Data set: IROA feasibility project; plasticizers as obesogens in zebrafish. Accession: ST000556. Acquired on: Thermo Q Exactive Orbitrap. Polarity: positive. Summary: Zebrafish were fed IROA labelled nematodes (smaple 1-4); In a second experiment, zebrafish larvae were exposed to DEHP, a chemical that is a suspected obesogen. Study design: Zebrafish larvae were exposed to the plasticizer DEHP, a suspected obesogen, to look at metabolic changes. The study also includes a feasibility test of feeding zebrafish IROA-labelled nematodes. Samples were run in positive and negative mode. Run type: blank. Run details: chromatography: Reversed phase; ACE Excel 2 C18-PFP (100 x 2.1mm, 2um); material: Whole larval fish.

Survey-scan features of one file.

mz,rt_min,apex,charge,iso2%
325.161,9.93,5.8e4,-,-
425.311,9.93,4.8e4,1,-
447.293,9.93,4.6e4,-,-
141.127,9.93,3.9e4,-,-
88.023,9.93,2.0e5,-,-
442.336,9.93,1.0e5,1,-
351.178,9.93,3.7e4,-,-
90.506,9.94,6.6e4,-,-
90.507,9.94,6.0e4,-,-
232.154,9.94,4.2e4,-,-
237.109,9.94,7.8e4,-,-
255.121,9.94,4.9e4,-,-
251.126,9.95,3.8e4,-,-
327.216,9.95,6.9e4,1,-
325.124,9.95,5.2e4,-,-
337.161,9.95,3.7e4,-,-
223.169,9.96,2.3e5,1,-
205.158,9.96,7.2e4,-,-
90.503,9.96,6.8e4,-,-
73.532,9.96,7.0e4,-,-
263.161,9.97,1.3e5,1,-
293.076,9.97,2.0e5,1,-
349.140,9.97,7.3e4,1,-
90.506,9.98,5.9e4,-,-
222.146,9.98,5.0e4,-,-
70.514,9.98,3.9e4,-,-
89.507,9.99,1.5e5,-,-
295.150,9.99,1.1e5,1,-
152.016,9.99,6.4e4,-,-
311.182,9.99,3.7e4,-,-
239.164,10.00,5.3e4,-,-
131.523,10.00,4.2e4,-,-
255.158,10.00,4.2e4,-,-
623.189,10.00,3.9e4,-,-
88.023,10.00,2.8e5,-,-
361.106,10.00,1.8e5,1,-
277.027,10.00,4.2e4,-,-
388.067,10.00,4.1e4,-,-
306.046,10.00,4.0e4,-,-
160.550,10.01,1.9e5,2,-
139.018,10.01,1.9e5,-,-
326.096,10.01,1.8e5,1,-
108.536,10.01,8.1e4,-,-
143.555,10.01,7.6e4,-,-
221.568,10.01,5.6e4,-,-
102.063,10.01,5.0e4,-,-
261.055,10.01,4.7e4,-,-
201.570,10.01,3.8e4,-,-
135.042,10.01,3.6e4,-,-
172.057,10.01,2.5e5,2,-
194.052,10.01,2.0e5,-,-
601.209,10.01,1.9e5,1,-
141.518,10.01,1.8e5,-,-
413.639,10.01,1.5e5,2,-
401.101,10.01,1.5e5,1,-
208.060,10.01,1.4e5,-,-
89.507,10.01,1.4e5,-,-
91.053,10.01,1.3e5,-,-
327.192,10.01,1.3e5,1,-
164.069,10.01,1.3e5,2,-
175.536,10.01,1.2e5,-,-
118.065,10.01,1.2e5,-,-
221.093,10.01,1.1e5,-,-
366.084,10.01,9.7e4,-,-
164.028,10.01,8.8e4,-,-
501.156,10.01,8.3e4,1,-
441.671,10.01,6.1e4,2,-
120.056,10.01,6.1e4,-,-
84.057,10.01,5.1e4,-,-
238.143,10.01,3.6e4,-,-
248.052,10.01,2.4e5,1,-
107.048,10.01,2.4e5,1,-
305.045,10.01,2.3e5,-,-
357.574,10.01,2.1e5,2,-
585.238,10.01,1.8e5,1,-
131.031,10.01,1.8e5,-,-
150.523,10.01,1.8e5,-,-
320.088,10.01,1.7e5,1,-
385.606,10.01,1.5e5,2,-
132.512,10.01,1.4e5,-,-
882.336,10.01,1.3e5,1,-
273.075,10.01,1.2e5,-,-
141.091,10.01,1.1e5,-,-
113.036,10.01,1.1e5,-,-
121.065,10.01,9.8e4,-,-
77.038,10.01,9.6e4,-,-
143.031,10.01,9.0e4,-,-
582.234,10.01,8.0e4,2,-
140.538,10.01,7.6e4,-,-
629.204,10.01,6.9e4,1,-
489.081,10.01,6.2e4,-,-
563.257,10.01,6.1e4,-,-
377.078,10.01,5.5e4,-,-
313.175,10.01,5.2e4,-,-
242.174,10.01,4.8e4,-,-
186.149,10.01,4.7e4,-,-
160.530,10.01,4.5e4,-,-
137.059,10.01,4.5e4,-,-
103.054,10.01,4.0e4,-,-
201.054,10.02,2.0e5,2,-
346.069,10.02,1.4e5,-,-
402.131,10.02,1.1e5,1,-
200.164,10.02,8.0e4,-,-
445.089,10.02,6.5e4,-,-
323.054,10.02,5.3e4,-,-
168.536,10.02,4.1e4,-,-
904.314,10.02,3.5e4,1,-
152.561,10.02,1.7e5,2,-
159.530,10.02,1.0e5,-,-
155.022,10.02,6.9e4,-,-
165.550,10.02,5.2e4,-,-
164.047,10.02,4.6e4,-,-
109.065,10.02,4.2e4,-,-
152.036,10.03,5.7e4,-,-
182.544,10.03,4.4e4,-,-
98.097,10.03,3.5e4,-,-
379.117,10.03,5.7e4,-,-
205.097,10.03,5.0e4,-,-
169.122,10.03,1.9e5,-,-
151.112,10.03,1.5e5,-,-
252.156,10.04,1.2e5,-,-
209.115,10.04,7.1e4,-,-
427.230,10.04,3.9e4,-,-
230.175,10.04,2.2e5,1,-
265.081,10.04,7.4e4,-,-
212.164,10.04,1.3e5,-,-
155.106,10.05,1.5e5,1,-
133.101,10.05,6.0e4,-,-
187.133,10.05,6.3e4,-,-
90.506,10.06,6.2e4,-,-
191.104,10.07,2.0e5,-,-
162.076,10.07,1.9e5,-,-
116.071,10.07,4.5e4,-,-
82.019,10.07,4.4e4,-,-
285.130,10.07,4.3e4,-,-
82.022,10.07,1.9e5,-,-
263.161,10.07,1.3e5,1,-
349.257,10.07,4.5e4,-,-
195.161,10.07,4.2e4,-,-
223.169,10.07,1.5e5,1,-
353.221,10.07,6.5e4,1,-
100.510,10.08,8.6e4,-,-
216.195,10.08,8.3e4,-,-
238.178,10.08,7.1e4,-,-
90.507,10.08,6.2e4,-,-
144.992,10.08,4.2e4,-,-
89.507,10.08,1.7e5,-,-
237.109,10.09,2.3e5,1,-
232.154,10.09,8.6e4,-,-
73.532,10.09,6.6e4,-,-
215.128,10.09,6.0e4,-,-
97.065,10.09,5.0e4,-,-
137.096,10.09,4.6e4,-,-
318.189,10.09,4.5e4,-,-
158.190,10.09,4.5e4,-,-
260.185,10.09,4.4e4,-,-
110.522,10.09,1.4e5,-,-
307.091,10.09,8.7e4,1,-
152.947,10.09,6.4e4,-,-
111.522,10.10,6.9e4,-,-
385.183,10.11,5.8e4,1,-
339.120,10.11,4.4e4,-,-
377.185,10.11,1.9e5,1,-
255.943,10.11,3.6e4,-,-
114.017,10.12,5.0e4,-,-
96.526,10.12,4.0e4,-,-
73.532,10.12,6.8e4,-,-
156.042,10.13,1.5e5,-,-
83.517,10.13,7.1e4,-,-
295.150,10.13,1.1e5,1,-
225.112,10.13,7.0e4,-,-
123.040,10.13,4.4e4,-,-
255.158,10.13,3.9e4,-,-
102.062,10.14,8.8e4,-,-
97.534,10.14,4.2e4,-,-
162.076,10.15,1.3e5,-,-
70.514,10.15,4.0e4,-,-
82.022,10.16,1.9e5,-,-
256.154,10.16,4.9e4,-,-
323.145,10.17,1.6e5,1,-
318.190,10.17,5.4e4,1,-
353.156,10.17,4.7e4,1,-
339.120,10.17,4.6e4,1,-
253.142,10.17,3.5e4,-,-
90.507,10.18,6.3e4,-,-
83.037,10.18,5.5e4,-,-
311.146,10.18,2.4e5,1,-
381.187,10.18,5.6e4,1,-
213.146,10.19,3.0e5,1,-
191.164,10.19,2.3e5,1,-
162.008,10.19,4.2e4,-,-
353.193,10.20,5.7e4,-,-
82.022,10.21,1.7e5,-,-
90.505,10.21,7.4e4,-,-
141.127,10.22,3.5e4,-,-
73.532,10.22,6.9e4,-,-
90.550,10.22,6.5e4,-,-
83.517,10.23,6.5e4,-,-
82.022,10.24,1.8e5,-,-
73.532,10.24,6.7e4,-,-
171.138,10.24,5.0e4,-,-
104.532,10.24,4.8e4,-,-
369.189,10.24,8.2e4,1,-
119.013,10.24,4.0e4,-,-
173.117,10.25,4.2e4,-,-
349.257,10.25,4.2e4,1,-
88.023,10.26,1.7e5,-,-
337.161,10.26,6.4e4,1,-
313.162,10.26,5.7e4,1,-
102.006,10.27,9.8e4,-,-
103.037,10.27,6.6e4,-,-
216.195,10.27,4.6e4,-,-
397.183,10.29,5.7e4,-,-
109.042,10.29,6.0e4,-,-
183.101,10.29,4.6e4,-,-
295.151,10.30,8.9e4,-,-
90.507,10.30,5.3e4,-,-
221.092,10.30,6.2e4,-,-
82.019,10.30,4.1e4,-,-
82.022,10.30,1.9e5,-,-
90.550,10.30,6.8e4,-,-
239.164,10.30,5.3e4,-,-
83.517,10.32,7.8e4,-,-
165.091,10.32,6.0e4,-,-
279.156,10.32,4.3e4,1,-
119.086,10.33,7.2e4,-,-
88.023,10.33,1.7e5,-,-
99.014,10.33,5.8e4,-,-
147.080,10.34,4.2e4,-,-
327.119,10.34,3.9e4,-,-
237.147,10.35,5.0e4,-,-
483.351,10.35,3.5e4,1,-
73.532,10.36,6.7e4,-,-
90.506,10.36,5.8e4,-,-
211.133,10.36,6.6e4,-,-
500.379,10.37,1.1e5,-,-
227.128,10.37,6.3e4,-,-
353.156,10.37,4.6e4,-,-
82.022,10.37,1.7e5,-,-
89.507,10.37,1.6e5,-,-
269.135,10.39,5.0e4,-,-
277.128,10.39,7.0e4,1,-
317.149,10.39,6.0e4,-,-
261.087,10.39,4.6e4,-,-
218.984,10.39,3.7e4,-,-
427.264,10.40,7.8e4,1,-
381.188,10.40,8.7e4,1,-
387.274,10.40,8.6e4,1,-
291.216,10.41,1.5e5,-,-
313.198,10.41,1.1e5,-,-
308.243,10.41,7.1e4,1,-
90.506,10.41,5.8e4,-,-
88.023,10.42,1.7e5,-,-
263.125,10.42,4.0e4,-,-
258.169,10.43,6.5e4,-,-
241.142,10.43,4.6e4,-,-
102.007,10.44,1.0e5,-,-
293.135,10.44,4.0e4,1,-
82.022,10.44,1.8e5,-,-
90.506,10.44,5.5e4,-,-
89.507,10.44,1.7e5,-,-
83.517,10.44,7.2e4,-,-
217.143,10.45,1.7e5,1,-
199.133,10.45,1.1e5,-,-
169.075,10.45,9.4e4,2,-
311.182,10.45,5.1e4,-,-
153.127,10.45,3.8e4,-,-
369.189,10.46,1.4e5,1,-
106.029,10.46,5.8e4,-,-
113.017,10.46,4.8e4,-,-
123.080,10.47,1.7e5,-,-
95.044,10.47,1.1e5,-,-
181.122,10.47,7.6e4,1,-
73.532,10.47,6.9e4,-,-
311.146,10.47,1.9e5,-,-
88.023,10.47,1.6e5,-,-
237.109,10.47,7.4e4,1,-
299.109,10.47,4.0e4,-,-
94.521,10.47,3.9e4,-,-
89.507,10.48,1.4e5,-,-
94.546,10.48,9.3e4,-,-
90.507,10.48,7.2e4,-,-
222.119,10.48,6.0e4,2,-
144.138,10.48,3.9e4,-,-
427.264,10.48,2.9e5,1,-
405.284,10.48,1.8e5,1,-
242.632,10.48,8.5e4,2,-
77.999,10.48,3.7e4,-,-
422.311,10.48,3.7e4,-,-
367.238,10.48,3.6e4,-,-
295.151,10.49,7.1e4,1,-
229.143,10.49,5.6e4,-,-
173.117,10.51,5.3e4,-,-
155.106,10.51,2.4e5,1,-
83.517,10.51,7.3e4,-,-
90.550,10.51,5.4e4,-,-
90.503,10.52,6.9e4,-,-
73.532,10.52,6.8e4,-,-
147.062,10.52,5.9e4,-,-
130.509,10.52,4.1e4,-,-
70.514,10.52,3.6e4,-,-
82.022,10.52,1.9e5,-,-
123.049,10.52,1.6e5,-,-
89.507,10.52,1.5e5,-,-
387.274,10.52,1.0e5,1,-
103.031,10.53,1.3e5,-,-
309.071,10.53,4.1e4,-,-
385.183,10.54,5.9e4,-,-
293.135,10.54,5.1e4,-,-
327.177,10.54,3.6e4,-,-
102.061,10.55,9.8e4,-,-
119.086,10.56,7.3e4,-,-
90.507,10.56,5.8e4,-,-
369.189,10.56,1.2e5,1,-
83.517,10.58,6.4e4,-,-
121.065,10.58,5.4e4,-,-
162.086,10.58,4.9e4,-,-
182.599,10.59,8.9e4,-,-
289.247,10.59,4.5e4,-,-
185.023,10.59,1.8e5,-,-
88.023,10.59,1.7e5,-,-
301.163,10.60,5.1e4,-,-
242.632,10.60,5.7e4,-,-
387.274,10.60,1.6e5,1,-
405.284,10.60,1.1e5,1,-
222.119,10.60,7.9e4,2,-
83.517,10.60,6.3e4,-,-
422.311,10.60,5.9e4,1,-
281.077,10.60,4.5e4,-,-
365.191,10.60,3.5e4,-,-
102.064,10.61,5.6e4,-,-
323.145,10.62,2.5e5,1,-
235.130,10.62,1.6e5,1,-
230.174,10.62,1.3e5,1,-
213.148,10.62,1.3e5,1,-
318.189,10.62,1.0e5,1,-
195.137,10.62,9.5e4,-,-
258.206,10.62,4.0e4,-,-
99.044,10.62,3.8e4,-,-
90.506,10.62,5.7e4,-,-
339.120,10.62,4.6e4,-,-
311.146,10.63,1.0e5,1,-
311.182,10.63,3.8e4,-,-
249.146,10.64,4.2e4,-,-
209.153,10.64,9.4e4,1,-
203.127,10.64,3.6e4,-,-
153.091,10.65,5.6e4,-,-
83.517,10.65,6.8e4,-,-
193.973,10.65,5.4e4,-,-
89.507,10.66,1.6e5,-,-
601.187,10.68,5.8e4,1,-
155.143,10.68,4.7e4,-,-
237.087,10.69,1.3e5,1,6
89.507,10.69,1.4e5,-,-
83.517,10.69,6.7e4,-,-
215.127,10.69,4.3e4,-,-
214.180,10.70,4.4e4,-,-
325.162,10.70,3.9e4,-,-
167.070,10.71,9.1e4,-,-
381.188,10.72,5.5e4,1,-
199.180,10.73,1.1e5,1,-
236.161,10.73,4.8e4,-,-
327.141,10.73,8.3e4,1,-
334.186,10.73,4.0e4,-,-
295.151,10.73,5.2e4,-,-
245.165,10.74,4.1e4,-,-
558.418,10.75,9.1e4,-,-
201.148,10.76,5.4e4,-,-
227.164,10.77,5.9e4,-,-
243.158,10.77,4.8e4,-,-
102.006,10.78,9.2e4,-,-
82.022,10.78,1.7e5,-,-
311.146,10.79,1.5e5,1,-
90.549,10.79,6.2e4,-,-
99.014,10.79,5.5e4,-,-
109.065,10.80,4.2e4,-,-
73.532,10.80,6.5e4,-,-
265.177,10.80,4.8e4,-,-
151.112,10.81,5.3e4,-,-
327.141,10.81,2.3e5,1,-
211.133,10.81,4.2e4,-,-
102.008,10.81,8.5e4,-,-
343.114,10.81,3.8e4,-,-
321.166,10.82,4.2e4,-,-
365.192,10.83,4.9e4,1,-
339.140,10.83,1.4e5,1,-
355.115,10.83,3.6e4,-,-
263.162,10.84,3.9e4,-,-
89.507,10.85,1.4e5,-,-
325.161,10.86,4.3e4,-,-
90.507,10.86,7.0e4,-,-
427.264,10.87,4.2e4,-,-
317.148,10.88,3.3e5,1,5
128.551,10.88,4.1e4,-,-
179.539,10.88,3.7e4,-,-
169.063,10.88,2.7e5,2,-
276.118,10.88,2.0e5,1,-
261.086,10.88,2.0e5,1,-
215.578,10.88,1.9e5,2,-
198.104,10.88,7.5e4,-,-
